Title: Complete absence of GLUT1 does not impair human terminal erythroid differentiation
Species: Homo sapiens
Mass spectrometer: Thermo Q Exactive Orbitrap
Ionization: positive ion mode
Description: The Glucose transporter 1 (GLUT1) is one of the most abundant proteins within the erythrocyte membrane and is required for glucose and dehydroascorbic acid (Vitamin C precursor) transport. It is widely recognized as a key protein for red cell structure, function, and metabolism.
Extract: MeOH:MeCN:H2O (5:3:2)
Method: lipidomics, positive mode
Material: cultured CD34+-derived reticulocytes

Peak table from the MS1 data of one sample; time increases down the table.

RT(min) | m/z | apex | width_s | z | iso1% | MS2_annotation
2.81 | 826.5571 | 4.7e5 | 4 | - | - |
2.81 | 788.5419 | 4.5e5 | 5 | - | - |
2.83 | 780.5517 | 1.6e7 | 5 | 1 | 48 |
2.83 | 830.5671 | 4.2e6 | 4 | 1 | 54 |
2.83 | 838.6042 | 4.0e6 | 5 | 1 | 53 |
2.83 | 888.6198 | 1.3e6 | 5 | - | - |
2.83 | 385.3457 | 1.2e6 | 4 | - | - |
2.85 | 703.5729 | 1.5e8 | 4 | 1 | 44 |
2.85 | 462.1454 | 7.6e6 | 5 | 1 | 39 |
2.85 | 706.5363 | 7.6e6 | 4 | 1 | 43 | PC 30:0, C38H76NO8P [M+H]+
2.85 | 756.5517 | 7.0e6 | 6 | 1 | 48 | PC 34:3, C42H78NO8P [M+H]+
2.85 | 445.1190 | 5.2e6 | 5 | 1 | 37 |
2.85 | 838.5568 | 3.4e6 | 6 | 1 | 52 |
2.85 | 768.5516 | 3.2e6 | 5 | 1 | 51 |
2.85 | 730.5364 | 3.1e6 | 8 | 1 | 42 | PC 32:2, C40H76NO8P [M+H]+
2.85 | 814.6040 | 2.1e6 | 5 | 1 | 57 |
2.85 | 744.5520 | 2.0e6 | 4 | 1 | 49 | C41H79NO8P+
2.85 | 826.6028 | 1.2e6 | 5 | 1 | 48 |
2.85 | 864.5714 | 1.0e6 | 5 | 1 | 55 |
2.85 | 788.5882 | 8.2e5 | 8 | 1 | 52 |
2.85 | 429.0877 | 5.3e5 | 4 | 1 | 29 |
2.85 | 802.5358 | 2.9e5 | 6 | - | - |
2.85 | 776.5792 | 2.5e5 | 6 | - | - |
2.87 | 738.5048 | 3.6e6 | 5 | 1 | 46 |
2.87 | 184.0728 | 3.1e6 | 15 | 1 | 5 | C5H15NO4P+
2.87 | 789.5234 | 2.2e6 | 5 | - | - |
2.87 | 890.5872 | 1.1e6 | 4 | 1 | 60 |
2.87 | 1249.8213 | 5.3e5 | 8 | 1 | 91 |
2.87 | 906.5998 | 2.8e5 | 8 | - | - |
2.89 | 806.5668 | 4.1e7 | 5 | 1 | 52 |
2.89 | 732.5516 | 2.5e7 | 5 | 1 | 47 |
2.89 | 864.6197 | 1.2e7 | 5 | 1 | 52 |
2.89 | 729.5884 | 1.1e7 | 5 | - | - |
2.89 | 832.5822 | 7.6e6 | 5 | 1 | 52 |
2.89 | 764.5205 | 4.9e6 | 8 | 1 | 49 | C43H75NO8P+
2.89 | 890.6349 | 2.2e6 | 4 | 1 | 55 |
2.89 | 856.5819 | 2.0e6 | 6 | 1 | 56 |
2.89 | 770.5652 | 1.5e6 | 5 | 1 | 50 |
2.89 | 794.5656 | 1.5e6 | 5 | 1 | 54 | C45H81NO8P+
2.89 | 1251.8352 | 1.1e6 | 4 | 1 | 68 |
2.89 | 828.5485 | 9.9e5 | 4 | - | - |
2.89 | 714.5043 | 7.4e5 | 5 | 1 | 41 |
2.89 | 1226.8057 | 4.4e5 | 5 | 1 | 77 |
2.89 | 688.4901 | 3.4e5 | 4 | 1 | 46 |
2.89 | 369.3505 | 3.1e5 | 4 | - | - |
2.91 | 782.5667 | 3.9e8 | 5 | 1 | 49 |
2.91 | 840.6194 | 3.0e7 | 5 | 1 | 53 |
2.91 | 804.5486 | 6.5e6 | 5 | 1 | 49 |
2.91 | 820.5222 | 2.2e6 | 5 | 1 | 46 | C42H81KNNaO8P+
2.91 | 717.5884 | 1.7e6 | 5 | - | - |
2.91 | 1210.8081 | 1.5e6 | 5 | 1 | 75 |
2.91 | 720.5516 | 1.4e6 | 5 | - | - | PC 31:0, C39H78NO8P [M+H]+
2.91 | 814.5326 | 7.5e5 | 4 | 1 | 53 |
2.91 | 1487.1461 | 2.9e5 | 4 | - | - |
2.93 | 758.5672 | 1.5e8 | 5 | 1 | 47 | PC 34:2, C42H80NO8P [M+H]+
2.93 | 816.6196 | 1.0e7 | 5 | 1 | 50 |
2.93 | 858.5976 | 2.9e6 | 5 | 1 | 52 | PC 42:8, C50H84NO8P [M+H]+
2.93 | 690.5046 | 1.4e6 | 4 | - | - |
2.93 | 722.5104 | 6.3e5 | 5 | - | - |
2.93 | 916.6488 | 2.8e5 | 8 | - | - |
2.95 | 740.5202 | 6.7e7 | 5 | 1 | 46 | PE 36:4, C41H74NO8P [M+H]+
2.95 | 808.5818 | 4.4e7 | 6 | 1 | 51 |
2.95 | 866.6348 | 5.1e6 | 5 | 1 | 57 |
2.95 | 834.5976 | 5.1e6 | 6 | 1 | 53 | PC 40:6, C48H84NO8P [M+H]+
2.95 | 746.5671 | 4.8e6 | 5 | 1 | 49 |
2.95 | 716.5206 | 4.4e6 | 4 | 1 | 43 | C39H75NO8P+
2.95 | 790.5356 | 4.1e6 | 6 | 1 | 51 |
2.95 | 762.5026 | 1.4e6 | 6 | 1 | 50 |
2.95 | 831.6912 | 8.5e5 | 6 | - | - |
2.95 | 892.6481 | 7.2e5 | 9 | 1 | 65 |
2.95 | 790.5711 | 6.6e5 | 7 | 1 | 57 |
2.95 | 1208.7942 | 5.2e5 | 8 | 1 | 82 |
2.95 | 829.6757 | 5.1e5 | 5 | 1 | 56 |
2.95 | 805.6221 | 2.5e5 | 5 | - | - |
2.97 | 734.5672 | 5.7e7 | 4 | 1 | 45 |
2.97 | 766.5356 | 2.9e7 | 5 | 1 | 48 |
2.97 | 796.5819 | 1.2e7 | 5 | 1 | 49 |
2.97 | 766.5715 | 8.5e6 | 4 | 1 | 47 | PC O-36:5, C44H80NO7P [M+H]+
2.97 | 772.5821 | 4.8e6 | 5 | 1 | 47 | C43H83NO8P+
2.97 | 854.6349 | 1.7e6 | 4 | - | - |
2.97 | 748.5256 | 1.6e6 | 6 | 1 | 45 |
2.97 | 756.5492 | 1.3e6 | 5 | - | - |
2.97 | 718.5724 | 1.2e6 | 4 | - | - | PC O-32:1, C40H80NO7P [M+H]+
2.97 | 788.5173 | 1.0e6 | 5 | - | - |
2.97 | 817.5552 | 8.4e5 | 5 | - | - |
2.97 | 822.5954 | 5.7e5 | 5 | 1 | 49 |
2.97 | 830.6343 | 5.6e5 | 7 | - | - |
2.97 | 153.1381 | 5.0e5 | 6 | - | - |
2.97 | 884.6133 | 4.3e5 | 5 | - | - |
2.97 | 876.6550 | 2.8e5 | 5 | - | - |
2.97 | 918.6640 | 2.7e5 | 5 | - | - |
3.00 | 536.1640 | 4.4e7 | 5 | 1 | 49 |
3.00 | 768.5871 | 2.6e7 | 5 | 1 | 50 | PC O-36:4, C44H82NO7P [M+H]+
3.00 | 792.5873 | 9.5e6 | 5 | 1 | 49 | PC O-38:6, C46H82NO7P [M+H]+
3.00 | 731.6041 | 5.3e6 | 5 | 1 | 45 | SM 36:1;O2, C41H83N2O6P [M+H]+
3.00 | 744.5881 | 4.1e6 | 8 | 1 | 46 |
3.00 | 742.5720 | 2.0e6 | 5 | 1 | 51 |
3.00 | 826.6406 | 1.9e6 | 4 | 1 | 50 |
3.00 | 860.6128 | 1.9e6 | 5 | 1 | 60 |
3.00 | 850.6405 | 8.9e5 | 5 | 1 | 39 |
3.02 | 760.5827 | 2.8e8 | 5 | 1 | 48 |
3.02 | 794.6027 | 4.6e7 | 5 | 1 | 50 |
3.02 | 818.6352 | 2.4e7 | 6 | 1 | 50 |
3.02 | 724.5254 | 1.1e7 | 4 | 1 | 47 | C41H75NO7P+
3.02 | 852.6557 | 4.2e6 | 5 | 1 | 57 |
3.02 | 792.5505 | 3.7e6 | 6 | 1 | 57 |
3.02 | 757.6199 | 2.1e6 | 6 | 1 | 47 | SM 38:2;O2, C43H85N2O6P [M+H]+
3.02 | 774.5408 | 1.3e6 | 5 | 1 | 53 | C45H77NO7P+
3.02 | 754.5358 | 1.3e6 | 6 | 1 | 43 |
3.02 | 816.5854 | 9.8e5 | 5 | 1 | 41 |
3.02 | 886.6277 | 6.9e5 | 6 | 1 | 74 | PC 44:8, C52H88NO8P [M+H]+
3.02 | 807.6356 | 6.4e5 | 6 | 1 | 52 |
3.02 | 190.1431 | 4.5e5 | 7 | - | - |
3.04 | 810.5979 | 1.4e8 | 5 | 1 | 51 | C46H84NO8P [M+H]+
3.04 | 786.5982 | 5.6e7 | 4 | 1 | 50 |
3.04 | 1194.8146 | 5.0e7 | 4 | 1 | 80 |
3.04 | 750.5411 | 2.0e7 | 5 | 1 | 47 |
3.04 | 868.6508 | 1.7e7 | 5 | 1 | 54 |
3.04 | 718.5362 | 9.4e6 | 4 | 1 | 42 | PE 34:1, C39H76NO8P [M+H]+
3.04 | 836.6133 | 7.2e6 | 5 | 1 | 52 |
3.04 | 844.6511 | 6.5e6 | 4 | 1 | 46 |
3.04 | 832.5813 | 2.6e6 | 5 | 1 | 54 | C46H84NNaO8P+
3.04 | 748.5828 | 2.2e6 | 4 | 1 | 43 |
3.04 | 783.6352 | 2.1e6 | 5 | - | - |
3.04 | 848.5543 | 8.6e5 | 5 | 1 | 40 |
3.04 | 894.6658 | 8.6e5 | 5 | 1 | 43 |
3.04 | 772.5242 | 4.8e5 | 7 | 1 | 47 |
3.06 | 768.5519 | 4.8e7 | 5 | 1 | 47 |
3.06 | 774.5984 | 7.3e6 | 5 | 1 | 47 |
3.06 | 1235.8415 | 6.5e6 | 5 | 1 | 88 |
3.06 | 820.6167 | 2.9e6 | 8 | 1 | 57 |
3.06 | 627.5330 | 1.1e6 | 5 | 1 | 44 |
3.06 | 782.6030 | 1.1e6 | 5 | - | - |
3.06 | 429.3717 | 1.1e6 | 8 | 1 | 24 | C29H49O2+
3.06 | 824.6127 | 1.0e6 | 5 | - | - |
3.06 | 862.6286 | 9.0e5 | 5 | 1 | 65 | PC 42:6, C50H88NO8P [M+H]+
3.06 | 832.6490 | 8.2e5 | 8 | - | - |
3.06 | 826.6035 | 5.3e5 | 4 | - | - |
3.06 | 878.6705 | 3.7e5 | 6 | 1 | 42 |
3.08 | 746.6042 | 2.6e7 | 4 | 1 | 48 |
3.08 | 809.6511 | 8.0e6 | 5 | 1 | 51 |
3.08 | 794.5673 | 3.7e6 | 5 | 1 | 50 |
3.08 | 744.5516 | 2.4e6 | 4 | 1 | 45 |
3.08 | 804.6568 | 2.1e6 | 4 | - | - |
3.08 | 790.5343 | 1.5e6 | 4 | 1 | 51 |
3.08 | 449.3368 | 6.6e5 | 14 | 1 | 29 |
3.08 | 738.5417 | 4.5e5 | 8 | 1 | 45 |
3.08 | 844.5836 | 3.8e5 | 8 | - | - |
3.08 | 831.6333 | 3.1e5 | 4 | - | - |
3.08 | 800.6101 | 2.7e5 | 6 | 1 | 54 |
3.10 | 796.6190 | 2.3e7 | 5 | 1 | 49 |
3.10 | 772.6195 | 9.4e6 | 4 | 1 | 50 | PC O-36:2, C44H86NO7P [M+H]+
3.10 | 835.6666 | 3.9e6 | 5 | 1 | 58 | C47H93N2NaO6P+
3.10 | 776.5567 | 2.8e6 | 8 | 1 | 49 |
3.10 | 611.1839 | 2.6e6 | 4 | - | - |
3.10 | 854.6720 | 2.3e6 | 5 | 1 | 47 |
3.10 | 702.5417 | 1.6e6 | 4 | 1 | 39 |
3.10 | 830.6731 | 8.9e5 | 5 | - | - |
3.10 | 820.5817 | 7.9e5 | 5 | 1 | 56 |
3.10 | 759.6356 | 7.6e5 | 6 | - | - |
3.10 | 888.6445 | 5.3e5 | 5 | - | - |
3.10 | 550.6279 | 3.9e5 | 5 | 1 | 37 |
3.10 | 880.6881 | 3.6e5 | 5 | 1 | 65 |
3.12 | 788.6147 | 2.5e7 | 4 | 1 | 49 | C44H87NO8P+
3.12 | 752.5576 | 2.0e7 | 5 | 1 | 48 |
3.12 | 838.6298 | 4.9e6 | 5 | 1 | 54 |
3.12 | 778.5728 | 4.3e6 | 6 | 1 | 50 |
3.12 | 822.6344 | 3.9e6 | 6 | 1 | 51 | PC O-40:5, C48H88NO7P [M+H]+
3.12 | 846.6672 | 2.5e6 | 6 | 1 | 50 |
3.12 | 728.5573 | 1.2e6 | 5 | 1 | 45 | C41H79NO7P+
3.12 | 774.5401 | 1.0e6 | 5 | 1 | 51 |
3.12 | 896.6815 | 4.7e5 | 5 | - | - |
3.14 | 811.6668 | 1.9e7 | 5 | 1 | 53 |
3.14 | 785.6516 | 5.5e6 | 6 | 1 | 51 | SM 40:2;O2, C45H89N2O6P [M+H]+
3.14 | 796.5840 | 3.1e6 | 5 | 1 | 48 |
3.14 | 833.6488 | 9.6e5 | 5 | 1 | 55 |
3.14 | 815.6288 | 5.8e5 | 9 | 1 | 35 |
3.14 | 747.5718 | 5.7e5 | 4 | - | - |
3.14 | 848.6487 | 5.5e5 | 6 | 1 | 63 |
3.14 | 864.6450 | 4.1e5 | 6 | - | - |
3.14 | 807.6345 | 2.9e5 | 5 | - | - | C45H89N2NaO6P+
3.14 | 800.5549 | 2.5e5 | 6 | 1 | 63 |
3.14 | 804.5868 | 2.4e5 | 9 | 1 | 64 |
3.16 | 721.5055 | 2.3e7 | 5 | 1 | 49 |
3.16 | 663.4526 | 1.9e7 | 5 | 1 | 47 | Tris(2,4-di-tert-butylphenyl)phosphate, C42H63O4P [M+H]+
3.16 | 837.6822 | 5.3e6 | 5 | 1 | 57 |
3.16 | 766.5757 | 6.4e5 | 6 | - | - |
3.16 | 859.6641 | 3.7e5 | 6 | - | - |
3.16 | 822.5987 | 3.5e5 | 5 | - | - |
3.18 | 780.5893 | 3.7e6 | 8 | 1 | 52 | C45H83NO7P+
3.18 | 824.6501 | 1.5e6 | 5 | 1 | 49 |
3.18 | 756.5838 | 6.8e5 | 10 | 1 | 41 |
3.18 | 775.6386 | 5.6e5 | 6 | - | - |
3.18 | 799.6685 | 4.8e5 | 5 | - | - |
3.18 | 802.5709 | 3.9e5 | 8 | 1 | 58 | C45H82NNaO7P+
3.21 | 813.6825 | 9.6e6 | 7 | 1 | 53 | SM 42:2;O2, C47H93N2O6P [M+H]+
3.21 | 782.6032 | 1.7e6 | 8 | 1 | 48 |
3.21 | 850.6665 | 4.6e5 | 5 | - | - |
3.21 | 730.5725 | 3.4e5 | 5 | 1 | 47 |
3.21 | 788.6703 | 3.3e5 | 6 | 1 | 27 |
3.21 | 799.6023 | 2.5e5 | 4 | - | - |
3.23 | 839.6952 | 8.8e5 | 8 | 1 | 53 | SM 44:3;O2, C49H95N2O6P [M+H]+
3.23 | 876.6832 | 3.1e5 | 4 | - | - | PC O-44:6, C52H94NO7P [M+H]+
3.25 | 203.1126 | 3.5e5 | 153 | 1 | 11 |
3.27 | 784.6170 | 2.4e5 | 13 | - | - |
3.49 | 399.1778 | 5.1e5 | 42 | 1 | 24 |
3.56 | 381.1672 | 2.3e5 | 72 | - | - |
3.66 | 796.7382 | 3.8e5 | 4 | - | - | TG 46:0, C49H94O6 [M+NH4]+
3.71 | 824.7694 | 4.0e5 | 4 | - | - |
3.80 | 149.0233 | 8.3e5 | 106 | - | - |
3.82 | 197.2012 | 1.6e6 | 90 | 1 | 12 | C12H25N2+
3.82 | 183.1856 | 1.4e6 | 86 | 1 | 12 |
3.82 | 155.1542 | 7.2e5 | 88 | - | - |
3.82 | 359.2046 | 6.2e5 | 94 | 1 | 12 |
3.82 | 251.1641 | 3.9e5 | 85 | 1 | 16 | C15H23O3+
3.82 | 478.3890 | 2.7e5 | 98 | 1 | 32 |
3.84 | 169.1699 | 7.7e5 | 86 | 1 | 11 |
3.84 | 419.2426 | 4.3e5 | 81 | 1 | 24 |
3.84 | 141.1386 | 3.8e5 | 88 | - | - |
3.97 | 485.2727 | 3.9e5 | 81 | - | - |
3.97 | 419.2619 | 2.5e5 | 90 | - | - |
3.99 | 436.2692 | 1.5e6 | 81 | 1 | 26 | C24H38NO6+
3.99 | 478.3162 | 9.7e5 | 84 | 1 | 30 |
3.99 | 466.2588 | 5.7e5 | 85 | - | - | C28H36NO5+
3.99 | 526.3163 | 2.8e5 | 82 | 1 | 37 | C31H44NO6+
4.04 | 376.2118 | 3.6e6 | 82 | 1 | 23 | Bisphenol A (2,3-dihydroxypropyl) glycidyl ether, C21H26O5 [M+NH4]+
4.04 | 209.1172 | 2.5e6 | 84 | 1 | 13 | C12H17O3+
4.04 | 256.2633 | 1.1e6 | 80 | 1 | 17 | C16H34NO+
4.04 | 284.2947 | 6.6e5 | 82 | - | - |
4.04 | 377.1964 | 3.9e5 | 85 | - | - |
4.04 | 135.0805 | 3.9e5 | 82 | 1 | 11 | C9H11O+
4.06 | 484.2693 | 1.2e6 | 80 | - | - | C28H38NO6+
4.06 | 418.2585 | 9.8e5 | 90 | - | - | C24H36NO5+
4.06 | 191.1066 | 7.4e5 | 85 | 1 | 14 |
4.06 | 130.1591 | 5.9e5 | 97 | 1 | 10 | C8H20N+
4.06 | 418.2223 | 2.9e5 | 86 | - | - | C23H32NO6+
4.12 | 436.2335 | 2.7e5 | 80 | - | - | C23H34NO7+
4.14 | 394.2223 | 4.0e6 | 86 | 1 | 24 | C21H28O6 [M+NH4]+
4.23 | 239.1060 | 2.4e5 | 23 | 1 | 10 |
4.49 | 167.1543 | 2.5e5 | 112 | 1 | 11 |
4.51 | 290.0815 | 3.0e5 | 63 | 1 | 12 |
4.62 | 247.0506 | 5.0e5 | 69 | - | - |
4.71 | 358.2012 | 2.6e6 | 94 | - | - | Bisphenol A diglycidyl ether, C21H24O4 [M+NH4]+
4.75 | 146.1539 | 4.4e5 | 112 | 1 | 9 | C8H20NO+
4.80 | 132.1383 | 4.0e6 | 108 | 1 | 8 | C7H18NO+
4.80 | 249.2536 | 1.0e6 | 9 | 1 | 14 |
4.80 | 235.2380 | 1.0e6 | 8 | 1 | 13 |
4.80 | 199.9991 | 8.2e5 | 8 | 1 | 5 |
4.80 | 200.0594 | 7.0e5 | 5 | 1 | 8 |
4.80 | 203.1128 | 6.2e5 | 6 | 1 | 9 |
4.80 | 219.0904 | 5.8e5 | 5 | 1 | 11 |
4.80 | 219.0302 | 5.8e5 | 8 | - | - |
4.80 | 261.1808 | 4.9e5 | 6 | - | - |
4.80 | 184.0819 | 4.5e5 | 6 | - | - |
4.80 | 181.0145 | 4.2e5 | 6 | - | - |
4.80 | 140.9857 | 3.7e5 | 8 | - | - |
4.80 | 263.2692 | 3.7e5 | 36 | 1 | 16 |
4.80 | 204.9950 | 2.6e5 | 5 | - | - |
4.82 | 198.2091 | 3.8e6 | 5 | 2 | 27 |
4.82 | 199.0012 | 2.5e6 | 6 | 1 | 6 |
4.82 | 256.2746 | 1.6e6 | 5 | 1 | 16 | C15H34N3+
4.82 | 139.9879 | 1.4e6 | 6 | - | - |
4.82 | 218.0322 | 9.1e5 | 6 | 1 | 7 |
4.82 | 159.0189 | 8.0e5 | 6 | - | - |
4.82 | 141.9834 | 5.9e5 | 6 | - | - |
4.82 | 282.2904 | 5.9e5 | 5 | - | - | C17H36N3+
4.82 | 184.1809 | 4.9e5 | 6 | - | - | C10H22N3+
4.82 | 178.0499 | 3.9e5 | 6 | - | - |
4.82 | 161.0143 | 3.2e5 | 6 | - | - |
4.82 | 168.1471 | 3.1e5 | 4 | - | - |
4.82 | 238.0613 | 2.9e5 | 6 | - | - |
4.82 | 197.0221 | 2.9e5 | 6 | - | - |
4.82 | 158.0111 | 2.9e5 | 6 | - | - |
4.82 | 155.9954 | 2.4e5 | 6 | - | - |
4.84 | 146.1651 | 3.9e6 | 5 | 1 | 8 | spermidine, C7H19N3 [M+H]+
4.84 | 395.4108 | 3.6e6 | 5 | 1 | 27 | HALS: 61260-55-7, C24H50N4 [M+H]+
4.84 | 227.2230 | 1.0e6 | 5 | 1 | 13 | C12H27N4+
4.84 | 158.1652 | 8.5e5 | 6 | 1 | 9 | C8H20N3+
4.84 | 245.2336 | 8.2e5 | 5 | 1 | 11 | N1-acetylspermine, C12H28N4O [M+H]+
4.84 | 215.2231 | 3.3e5 | 5 | - | - | C11H27N4+
4.84 | 129.1388 | 2.9e5 | 5 | - | - | C7H17N2+
4.84 | 279.2543 | 2.5e5 | 5 | - | - |
4.84 | 233.1496 | 2.5e5 | 5 | 1 | 8 |
4.86 | 277.1758 | 3.3e6 | 5 | 1 | 13 | C12H25N2O5+
4.86 | 140.1046 | 3.2e5 | 8 | - | - |
4.86 | 154.1202 | 2.6e5 | 8 | - | - |
